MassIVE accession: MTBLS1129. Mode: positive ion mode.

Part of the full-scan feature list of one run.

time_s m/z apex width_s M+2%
250 698.447 5.9e4 2 -
250 500.322 5.8e4 2 5
250 522.575 5.1e4 2 -
250 658.416 4.9e4 2 -
250 754.414 1.8e5 3 -
251 732.454 1.2e5 2 -
252 702.444 1.7e5 2 6
252 703.442 4.8e4 3 -
256 246.244 1.6e5 1 -
256 187.124 9.1e4 3 4
257 702.444 3.9e5 2 6
257 435.167 1.7e5 3 48
257 724.425 1.4e5 2 6
257 544.347 8.8e4 2 5
257 732.453 7.3e4 2 -
258 398.342 4.4e4 2 -
262 558.366 3.9e6 3 6
262 738.438 8.7e5 2 6
262 716.730 4.0e5 2 5
262 558.603 2.4e5 2 -
262 716.836 1.7e5 2 -
262 716.943 1.5e5 2 -
262 717.075 1.2e5 2 -
262 558.793 8.8e4 2 -
262 558.913 6.4e4 2 -
262 754.414 5.1e4 2 -
262 716.461 4.3e6 3 18
264 261.110 9.9e4 2 -
265 732.488 1.1e5 2 -
266 742.457 1.3e6 2 6
266 584.360 2.6e5 2 4
266 741.458 1.6e5 2 -
271 214.919 8.9e5 1 -
271 84.960 8.6e5 1 -
271 344.878 1.6e5 1 -
271 232.929 9.2e4 1 -
277 732.452 4.4e4 2 -
279 700.460 1.2e5 2 8
279 542.367 6.0e4 2 5
280 158.154 1.3e5 3 -
